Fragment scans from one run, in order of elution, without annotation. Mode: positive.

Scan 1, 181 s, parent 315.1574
<moz>315.157 293.145 251.080 277.095 207.052 233.072 174.076 89.056 133.083 271.130</moz>
<h>100 12 9 7 6 5 4 4 3 3</h>

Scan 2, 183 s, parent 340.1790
<moz>340.179 338.175 89.060 338.669 329.686 161.063 133.089 242.106 182.081 309.196</moz>
<h>100 8 4 2 1 1 1 1 1 1</h>

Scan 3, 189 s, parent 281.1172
<moz>281.115 161.060 107.049 187.077 145.065 133.063 239.105 263.107 189.112 120.082</moz>
<h>100 34 34 33 28 22 21 20 13 11</h>

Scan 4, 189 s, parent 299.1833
<moz>299.182 281.118 133.066 282.116 107.050 179.072 263.107 187.073 263.080 161.059</moz>
<h>100 31 19 10 8 7 7 7 6 3</h>

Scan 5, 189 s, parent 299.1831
<moz>299.183 281.120 133.066 107.051 161.060 297.168 187.075 282.121 263.109 239.104</moz>
<h>100 29 11 8 8 8 6 6 6 5</h>

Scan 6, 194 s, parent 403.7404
<moz>89.060 133.085 177.112 144.078 166.090 395.229 188.104 210.117 384.234 232.130</moz>
<h>100 93 48 47 45 43 43 30 20 18</h>

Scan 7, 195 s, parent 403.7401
<moz>89.060 133.085 166.090 177.112 144.078 395.226 210.116 188.104 232.128 384.235</moz>
<h>100 67 46 42 39 34 31 23 18 15</h>

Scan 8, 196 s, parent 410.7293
<moz>177.112 89.061 103.039 133.087 188.106 166.089 195.095 402.722 409.170 210.114</moz>
<h>100 90 77 54 50 49 47 43 43 41</h>

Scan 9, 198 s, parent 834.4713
<moz>834.473 830.515 831.531 832.463</moz>
<h>100 4 3 2</h>

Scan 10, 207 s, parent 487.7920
<moz>133.084 89.060 177.112 349.140 103.040 486.245 131.072 221.137 481.299 199.124</moz>
<h>100 79 60 45 34 23 22 20 18 17</h>

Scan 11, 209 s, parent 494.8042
<moz>89.060 133.087 177.113 155.100 221.141 199.124 102.069 87.045 124.080 90.064</moz>
<h>100 93 69 50 31 23 21 20 20 14</h>

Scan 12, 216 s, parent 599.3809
<moz>89.059 133.087 590.871 177.111 593.351 591.375 144.076 166.092 599.384 597.306</moz>
<h>100 97 62 58 50 43 41 29 28 24</h>

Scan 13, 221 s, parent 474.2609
<moz>180.102 474.263 89.059 472.343 472.249 133.088 115.074 181.102 305.184 166.087</moz>
<h>100 45 26 19 17 15 14 13 13 9</h>

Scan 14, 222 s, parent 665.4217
<moz>89.060 133.087 665.418 177.112 659.376 656.907 221.138 660.385 657.414 146.095</moz>
<h>100 88 78 56 41 40 32 29 28 24</h>

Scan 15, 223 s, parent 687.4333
<moz>687.440 678.923 89.060 133.087 681.898 679.417 681.396 265.166 87.045 684.359</moz>
<h>100 98 85 83 51 50 47 34 30 27</h>

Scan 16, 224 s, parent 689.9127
<moz>133.087 89.059 689.910 177.113 221.138 687.434 687.934 87.046 678.924 146.095</moz>
<h>100 96 80 65 58 43 30 26 25 19</h>

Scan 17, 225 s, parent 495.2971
<moz>414.337 396.327 415.340 495.298 397.329 416.343 398.333</moz>
<h>100 62 26 18 17 4 3</h>

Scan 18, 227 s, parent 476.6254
<moz>133.087 89.060 177.113 155.099 80.053 124.080 102.069 87.043 178.119 221.140</moz>
<h>100 80 64 45 23 20 17 13 11 10</h>

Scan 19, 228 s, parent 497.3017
<moz>215.128 89.061 133.085 177.111 146.095 479.289 416.354 221.138 166.091 259.153</moz>
<h>100 87 66 41 28 26 24 23 21 21</h>

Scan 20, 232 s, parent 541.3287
<moz>215.127 133.086 177.114 89.061 523.314 124.083 232.133 259.157 175.097 221.137</moz>
<h>100 69 53 40 18 17 16 16 16 14</h>

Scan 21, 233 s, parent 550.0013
<moz>133.086 89.061 177.113 155.100 146.095 199.128 117.090 87.045 221.136 102.069</moz>
<h>100 96 65 48 32 26 26 21 20 19</h>

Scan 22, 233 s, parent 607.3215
<moz>607.329 180.101 303.172 317.149 301.157 315.133 319.165 177.108 215.130 89.060</moz>
<h>100 14 12 12 6 4 3 3 2 2</h>

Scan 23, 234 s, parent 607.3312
<moz>607.329 303.170 180.104 89.061 604.380 605.295 317.146 133.085 177.109 301.157</moz>
<h>100 7 7 4 3 3 2 2 2 2</h>

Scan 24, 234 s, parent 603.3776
<moz>215.129 603.379 585.350 133.085 89.061 567.334 259.155 303.181 601.342 586.350</moz>
<h>100 28 21 16 13 13 12 10 8 7</h>

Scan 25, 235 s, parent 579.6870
<moz>133.087 89.060 177.115 155.098 221.137 146.095 102.068 80.055 577.331 188.101</moz>
<h>100 98 59 36 30 28 28 26 25 24</h>

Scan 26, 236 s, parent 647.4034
<moz>215.128 647.404 259.152 629.375 89.060 133.087 216.132 303.180 347.205 611.375</moz>
<h>100 32 20 15 12 12 9 8 7 7</h>

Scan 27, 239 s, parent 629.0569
<moz>133.086 89.059 243.147 177.113 293.184 166.092 291.168 168.104 87.043 215.126</moz>
<h>100 73 56 52 39 31 31 27 26 25</h>

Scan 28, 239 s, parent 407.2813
<moz>263.082 309.089 281.092 371.260 206.082 205.075 369.242 310.087 199.138 264.089</moz>
<h>100 67 26 26 25 23 19 16 14 12</h>

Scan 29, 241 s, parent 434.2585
<moz>434.254 416.246 432.251 316.155 399.291 293.214 183.118 414.224 137.043 146.026</moz>
<h>100 71 31 30 28 25 23 21 21 20</h>

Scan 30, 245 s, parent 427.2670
<moz>427.267 425.179 425.227 175.132 365.161 117.091 177.112 301.188 425.295 133.100</moz>
<h>100 25 8 7 7 7 6 5 5 4</h>

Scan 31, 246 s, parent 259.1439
<moz>259.143 231.153 223.049 184.988 149.015 232.152 188.132 185.074 203.099 88.075</moz>
<h>100 51 25 20 15 15 13 12 11 9</h>

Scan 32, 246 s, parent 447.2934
<moz>447.290 445.203 445.261 131.087 427.249 444.738 168.106 333.225 431.210 237.073</moz>
<h>100 6 6 5 5 5 5 5 5 4</h>

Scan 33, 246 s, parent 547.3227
<moz>547.320 298.167 422.244 299.173 133.085 272.153 545.338 297.162 225.139 199.130</moz>
<h>100 35 25 22 15 13 11 11 8 8</h>

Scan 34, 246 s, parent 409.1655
<moz>271.096 133.064 151.040 407.222 289.114 121.068 407.292 134.069 272.101 131.089</moz>
<h>100 99 56 30 24 22 21 20 19 18</h>

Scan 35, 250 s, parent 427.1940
<moz>427.194 367.174 425.177 165.129 126.093 373.276 135.118 121.100 425.250 425.305</moz>
<h>100 23 21 18 17 14 13 13 12 12</h>

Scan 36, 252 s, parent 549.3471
<moz>549.344 300.183 299.176 301.188 426.278 425.265 424.260 427.273 241.167 547.353</moz>
<h>100 89 67 44 26 19 14 12 11 11</h>

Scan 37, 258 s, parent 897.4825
<moz>897.484 303.161 303.146 577.303 261.129 617.330 605.316 543.305 461.241 304.170</moz>
<h>100 22 20 16 14 13 12 11 8 8</h>

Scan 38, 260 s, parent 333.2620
<moz>279.232 297.243 280.233 81.071 95.084 113.095 137.133 209.154 109.099 149.132</moz>
<h>100 41 32 22 19 18 17 10 10 9</h>

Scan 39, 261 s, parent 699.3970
<moz>407.219 282.133 408.222 347.197 264.122 210.110 379.219 192.104 280.116 174.092</moz>
<h>100 28 27 16 15 12 10 9 7 7</h>

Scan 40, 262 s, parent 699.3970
<moz>407.218 282.134 408.219 264.124 192.102 347.197 254.141 595.347 379.225 389.210</moz>
<h>100 25 24 22 13 13 10 8 6 6</h>

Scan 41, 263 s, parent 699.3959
<moz>407.218 282.133 408.220 264.123 210.113 379.221 192.102 347.196 222.111 390.209</moz>
<h>100 22 21 16 12 9 9 7 7 6</h>

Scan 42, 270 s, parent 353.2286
<moz>353.230 335.219 251.157 351.216 277.211 166.064 319.217 351.186 337.238 265.090</moz>
<h>100 10 10 10 7 7 6 6 6 5</h>

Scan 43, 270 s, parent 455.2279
<moz>455.226 453.304 335.181 452.320 119.086 237.154 99.079 453.197 79.055 95.050</moz>
<h>100 35 33 31 23 21 19 17 16 15</h>

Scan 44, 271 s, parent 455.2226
<moz>455.225 452.298 233.126 360.270 277.173 157.101 395.210 380.309 217.123 453.250</moz>
<h>100 24 19 18 18 18 17 15 14 14</h>

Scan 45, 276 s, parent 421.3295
<moz>130.065 385.314 403.324 293.188 386.312 161.135 367.297 133.099 405.308 180.099</moz>
<h>100 75 56 43 29 22 22 22 21 20</h>

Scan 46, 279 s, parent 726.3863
<moz>726.384 601.300 133.086 723.451 177.120 367.176 343.171 587.275 354.169 309.126</moz>
<h>100 23 18 18 17 17 15 15 15 15</h>

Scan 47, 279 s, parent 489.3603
<moz>191.183 205.158 407.332 147.117 119.086 197.124 159.114 453.340 163.151 121.101</moz>
<h>100 77 69 68 62 60 59 54 50 49</h>

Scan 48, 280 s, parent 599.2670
<moz>599.267 479.226 597.355 133.085 539.236 217.160 596.332 143.087 477.216 257.167</moz>
<h>100 42 37 37 32 31 25 22 22 19</h>

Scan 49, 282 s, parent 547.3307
<moz>547.326 422.244 255.150 423.245 545.342 256.150 544.325 424.242 404.233 529.357</moz>
<h>100 66 30 15 14 11 8 5 5 4</h>

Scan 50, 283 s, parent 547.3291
<moz>547.334 422.242 545.329 255.149 423.251 256.154 89.060 544.334 303.170 240.134</moz>
<h>100 82 46 31 19 10 10 8 7 6</h>

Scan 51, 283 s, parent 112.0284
<moz>93.020 112.029 99.021 84.016 75.011 97.106 75.044 88.950 82.979 94.112</moz>
<h>100 61 40 29 18 7 6 6 5 4</h>

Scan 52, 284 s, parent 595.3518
<moz>180.102 303.170 305.185 595.345 593.353 470.260 181.104 592.384 306.190 304.174</moz>
<h>100 68 29 20 20 15 11 9 9 8</h>

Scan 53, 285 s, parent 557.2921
<moz>557.293 555.239 555.346 554.269 191.100 89.060 221.156 503.315 103.076 520.340</moz>
<h>100 15 9 7 7 6 5 5 5 5</h>

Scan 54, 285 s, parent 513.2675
<moz>513.267 511.183 511.336 133.098 479.348 278.230 83.086 171.115 227.109 241.179</moz>
<h>100 11 10 8 8 7 7 7 7 7</h>

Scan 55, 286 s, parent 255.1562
<moz>255.155 226.144 84.962 115.049 93.055 244.877 135.117 209.031 197.158 171.137</moz>
<h>100 14 11 8 8 8 8 8 7 7</h>

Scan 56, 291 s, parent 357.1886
<moz>357.189 81.070 133.099 355.228 135.113 355.269 123.117 275.198 173.057 301.073</moz>
<h>100 5 4 4 4 4 3 3 3 3</h>

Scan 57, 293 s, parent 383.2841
<moz>171.138 172.142 365.252 366.255 89.060 133.087 363.296 381.192 173.145 133.101</moz>
<h>100 13 12 2 2 2 1 1 1 1</h>

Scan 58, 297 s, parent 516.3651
<moz>171.138 514.359 497.332 172.141 498.336 133.086 89.060 177.113 516.360 303.217</moz>
<h>100 21 18 12 4 4 4 2 1 1</h>

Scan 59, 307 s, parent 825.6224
<moz>373.274 309.258 392.291 371.262 391.287 355.263 823.374 389.260 779.383 823.471</moz>
<h>100 64 51 49 46 38 33 32 27 24</h>

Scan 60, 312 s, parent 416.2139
<moz>119.086 135.080 120.089 147.069 107.087 133.064 381.324 161.133 131.088 241.192</moz>
<h>100 13 12 4 3 3 3 3 3 2</h>

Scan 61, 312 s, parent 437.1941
<moz>437.189 273.219 149.096 401.333 435.311 109.099 201.162 120.087 417.340 399.283</moz>
<h>100 12 12 11 11 11 11 9 9 8</h>

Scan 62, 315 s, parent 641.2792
<moz>641.279 199.148 581.254 639.300 521.231 461.216 200.150 259.167 143.082 579.279</moz>
<h>100 33 17 16 12 9 6 6 5 5</h>

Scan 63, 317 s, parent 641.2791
<moz>641.280 639.298 581.260 579.282 199.149 259.166 519.261 521.238 257.189 157.099</moz>
<h>100 48 10 10 8 5 5 4 4 4</h>

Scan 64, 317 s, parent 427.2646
<moz>285.243 286.247 254.247 408.253 427.259 155.008 425.257 247.168 133.100 287.255</moz>
<h>100 21 19 15 11 6 5 4 4 3</h>

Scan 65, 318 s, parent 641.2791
<moz>641.280 639.298 581.254 579.277 199.148 145.100 519.257 521.256 580.274 257.190</moz>
<h>100 95 33 32 18 13 12 12 10 9</h>

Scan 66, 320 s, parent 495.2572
<moz>495.254 175.149 437.211 133.102 461.327 435.232 415.235 377.194 317.174 375.214</moz>
<h>100 48 26 23 23 23 21 20 19 18</h>

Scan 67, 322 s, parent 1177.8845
<moz>357.279 785.593 358.282 786.596 375.290 339.269 787.600 359.285 376.293 215.179</moz>
<h>100 34 24 18 13 6 5 3 3 2</h>

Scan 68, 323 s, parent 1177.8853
<moz>357.280 785.593 358.283 786.596 375.290 339.269 787.600 359.286 376.294 215.180</moz>
<h>100 37 26 18 14 6 5 3 3 2</h>

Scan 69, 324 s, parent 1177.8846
<moz>357.279 785.593 358.282 786.597 375.290 787.601 339.269 376.293 359.286 783.577</moz>
<h>100 44 26 22 13 6 6 4 3 3</h>

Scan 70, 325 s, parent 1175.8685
<moz>357.279 785.591 358.283 786.594 375.289 783.577 784.578 373.273 355.265 339.268</moz>
<h>100 39 24 21 12 9 8 7 6 5</h>

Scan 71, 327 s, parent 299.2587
<moz>299.256 95.086 85.099 81.070 115.060 125.130 281.253 270.103 84.092 97.101</moz>
<h>100 18 17 17 14 14 12 11 10 10</h>

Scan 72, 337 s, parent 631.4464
<moz>199.170 631.447 200.173 613.416 133.085 89.060 614.420 177.112 201.177</moz>
<h>100 14 11 9 5 5 4 2 1</h>

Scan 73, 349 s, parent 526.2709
<moz>465.246 526.269 405.225 345.206 523.293 203.182 524.291 406.230 466.250 133.101</moz>
<h>100 98 76 38 36 30 24 21 20 17</h>

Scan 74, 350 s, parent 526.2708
<moz>526.271 465.247 405.226 523.288 345.204 203.180 147.116 119.086 524.290 406.226</moz>
<h>100 79 61 38 36 28 19 16 14 13</h>

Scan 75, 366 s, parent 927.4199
<moz>927.420 867.402 925.555 925.438 457.333 747.351 868.410 807.376 924.075 305.226</moz>
<h>100 22 20 20 14 11 8 8 7 6</h>

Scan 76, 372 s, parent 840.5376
<moz>840.538 837.504 227.201 838.007 228.205 836.587 838.507 133.086 639.356 89.060</moz>
<h>100 6 5 4 3 3 2 2 2 2</h>

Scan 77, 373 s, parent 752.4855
<moz>752.485 551.304 749.451 133.086 749.953 227.200 89.060 177.112 750.454</moz>
<h>100 3 3 2 2 2 2 2 2</h>

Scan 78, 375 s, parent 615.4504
<moz>227.201 228.204 597.421 615.452 133.086 89.060 598.425 177.112 229.208 419.226</moz>
<h>100 15 12 11 6 5 5 3 2 1</h>

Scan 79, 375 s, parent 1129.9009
<moz>359.295 753.603 360.298 754.606 341.284 735.593 755.609 323.273 195.138 736.596</moz>
<h>100 40 26 21 11 9 6 5 5 4</h>

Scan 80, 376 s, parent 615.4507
<moz>227.201 228.204 615.451 597.422 133.086 598.424 89.060 177.112 553.396 229.208</moz>
<h>100 17 13 13 5 5 4 3 2 2</h>

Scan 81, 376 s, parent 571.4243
<moz>227.201 228.204 553.395 571.425 554.400 133.086 89.060 177.113 229.207</moz>
<h>100 17 13 8 4 4 4 2 1</h>

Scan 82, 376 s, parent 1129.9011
<moz>359.295 753.603 360.298 754.606 341.284 735.592 323.274 195.138 263.201 249.186</moz>
<h>100 26 23 14 12 6 5 4 4 4</h>

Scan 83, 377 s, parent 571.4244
<moz>227.201 228.205 553.395 571.424 554.398 133.086 89.060 177.112 229.206 375.199</moz>
<h>100 17 14 9 5 5 3 2 2 1</h>

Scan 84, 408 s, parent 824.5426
<moz>824.543 256.236 255.232 595.329 820.589 821.588 257.238</moz>
<h>100 3 3 2 2 1 1</h>

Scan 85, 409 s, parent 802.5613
<moz>255.232 256.236 133.085 89.060 802.560 177.111 387.310 257.238 221.139 265.167</moz>
<h>100 16 8 7 7 4 3 2 2 1</h>

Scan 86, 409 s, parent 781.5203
<moz>779.514 781.521 551.305</moz>
<h>100 11 1</h>

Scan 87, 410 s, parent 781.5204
<moz>779.513 781.520 551.303</moz>
<h>100 11 1</h>

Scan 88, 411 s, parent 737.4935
<moz>735.487 737.494 507.279</moz>
<h>100 10 1</h>

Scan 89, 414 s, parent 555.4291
<moz>255.232 256.235 537.399 555.430 538.404 133.086 89.060 257.238 177.112</moz>
<h>100 18 14 7 5 3 2 2 1</h>

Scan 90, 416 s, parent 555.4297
<moz>255.232 256.236 537.400 555.429 538.404 89.060 133.086 257.237 539.406 177.113</moz>
<h>100 17 14 5 4 3 3 2 1 1</h>

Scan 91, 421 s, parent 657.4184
<moz>657.420 519.280 199.134 503.275 215.128 339.258 200.137 89.060 255.233 227.199</moz>
<h>100 26 22 10 7 6 5 4 4 4</h>

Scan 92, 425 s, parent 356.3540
<moz>338.342 331.300 303.305 339.345 187.147 349.320 95.086 150.140 114.094 307.152</moz>
<h>100 22 17 16 10 8 8 7 7 7</h>

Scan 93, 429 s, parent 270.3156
<moz>89.061 210.206 209.195 252.192 85.101 109.105 230.243 251.041 123.070 135.113</moz>
<h>100 97 95 84 79 74 68 55 50 45</h>

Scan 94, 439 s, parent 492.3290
<moz>283.263 284.268 490.391 89.059 133.085 255.237 177.112 85.101 171.137 239.238</moz>
<h>100 21 17 15 9 5 4 3 3 2</h>

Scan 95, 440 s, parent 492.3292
<moz>283.264 284.267 89.059 490.391 133.087 85.102 232.131 239.234 283.219 188.100</moz>
<h>100 18 11 8 6 4 4 3 3 3</h>

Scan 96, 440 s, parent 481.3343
<moz>283.264 133.087 284.267 89.060 177.112 221.137 87.046 199.126 397.240 285.269</moz>
<h>100 18 18 14 10 4 3 2 2 1</h>

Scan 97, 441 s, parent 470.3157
<moz>283.263 284.266 470.316 239.244 133.086 89.061 97.103 423.368 210.122 357.275</moz>
<h>100 36 18 15 12 11 8 7 6 5</h>

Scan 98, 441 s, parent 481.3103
<moz>481.307 283.264 133.087 284.268 89.061 221.135 177.112 239.238 285.273 95.086</moz>
<h>100 94 19 16 9 5 5 5 3 3</h>

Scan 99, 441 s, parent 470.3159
<moz>283.263 284.268 470.314 239.226 95.084 89.058 123.116 166.090 133.083 333.188</moz>
<h>100 18 6 6 5 5 5 5 4 4</h>

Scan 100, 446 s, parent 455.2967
<moz>455.299 267.140 109.101 179.181 180.931 152.076 173.133 83.083 143.110 319.916</moz>
<h>100 17 13 12 11 11 11 10 10 9</h>

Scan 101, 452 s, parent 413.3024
<moz>413.306 173.133 175.145 283.263 270.193 411.362 145.097 395.304 177.125 245.203</moz>
<h>100 15 15 15 14 13 12 12 11 10</h>

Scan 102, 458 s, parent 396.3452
<moz>132.102 86.095 95.083 133.104 243.217 122.108 282.207 381.307 350.334 191.160</moz>
<h>100 46 17 13 10 9 9 9 8 8</h>

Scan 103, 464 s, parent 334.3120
<moz>334.311 332.331 95.086 240.268 91.053 264.244 151.152 227.208 163.119 183.988</moz>
<h>100 14 13 9 8 6 5 5 4 4</h>

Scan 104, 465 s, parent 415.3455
<moz>309.280 310.279 255.209 311.283 149.134 273.217 247.243 413.295 159.115 161.131</moz>
<h>100 15 10 6 6 6 5 4 4 4</h>

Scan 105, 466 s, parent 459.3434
<moz>165.091 413.342 459.348 309.282 441.335 231.135 442.337 166.095 177.089 414.349</moz>
<h>100 41 27 21 20 15 14 13 12 12</h>

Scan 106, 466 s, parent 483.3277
<moz>481.350 483.325 464.384 465.400 466.402 283.785 293.223 81.070 173.167 298.740</moz>
<h>100 50 14 8 7 6 4 4 4 4</h>

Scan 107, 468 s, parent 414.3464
<moz>151.075 191.105 255.212 273.223 414.349 309.278 123.081 152.076 81.071 131.086</moz>
<h>100 29 27 25 16 9 9 8 8 5</h>

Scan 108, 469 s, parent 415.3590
<moz>151.076 191.106 415.355 273.223 255.209 152.077 205.123 123.078 177.093 159.117</moz>
<h>100 17 10 8 8 8 7 5 4 3</h>

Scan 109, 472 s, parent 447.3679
<moz>297.280 195.121 98.985 429.370 313.279 201.059 283.263 303.258 220.141 167.074</moz>
<h>100 15 13 13 10 9 9 9 8 8</h>

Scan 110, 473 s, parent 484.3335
<moz>311.295 312.299 482.399 89.060 464.383 117.093 144.075 175.134 313.303 115.114</moz>
<h>100 47 27 12 11 7 7 7 7 5</h>

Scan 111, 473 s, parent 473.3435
<moz>311.294 133.086 89.060 312.298 177.113 117.090 87.045 267.269 109.098 115.112</moz>
<h>100 34 30 27 9 6 6 5 4 3</h>

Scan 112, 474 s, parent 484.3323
<moz>311.295 312.299 133.085 482.397 89.060 97.100 267.273 111.117 123.116 95.085</moz>
<h>100 29 9 9 7 5 5 4 4 3</h>

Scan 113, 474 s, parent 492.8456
<moz>311.295 312.297 133.086 89.060 177.114 221.137 267.268 353.219 95.086 134.092</moz>
<h>100 20 19 15 8 4 3 3 3 3</h>

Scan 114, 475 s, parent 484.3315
<moz>311.295 312.297 89.059 267.269 133.087 482.399 177.111 111.117 210.120 95.087</moz>
<h>100 22 11 11 9 8 6 5 5 5</h>

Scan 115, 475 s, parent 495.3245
<moz>495.325 311.295 312.299 133.085 177.115 89.059 87.044 95.084 267.271 83.085</moz>
<h>100 90 32 19 17 16 6 4 4 4</h>

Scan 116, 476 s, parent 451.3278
<moz>311.295 133.085 312.299 89.059 177.112 95.087 183.176 171.135 313.299 227.200</moz>
<h>100 32 26 18 8 6 5 4 3 3</h>

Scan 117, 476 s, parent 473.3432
<moz>311.295 133.085 89.059 312.298 177.111 267.273 117.090 87.044 175.096 221.143</moz>
<h>100 36 33 31 20 9 8 8 7 6</h>

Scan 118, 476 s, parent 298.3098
<moz>298.313 256.266 242.143 260.027 121.028 282.239 257.266 279.230 201.209 281.053</moz>
<h>100 86 10 9 6 6 5 5 5 4</h>

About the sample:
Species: Homo sapiens
Acquired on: maXis
Study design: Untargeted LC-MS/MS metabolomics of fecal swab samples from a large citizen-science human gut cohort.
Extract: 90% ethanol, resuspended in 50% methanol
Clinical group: unhealthy (not otherwise specified)
Material: feces
Title: AmericanGut3K dataset
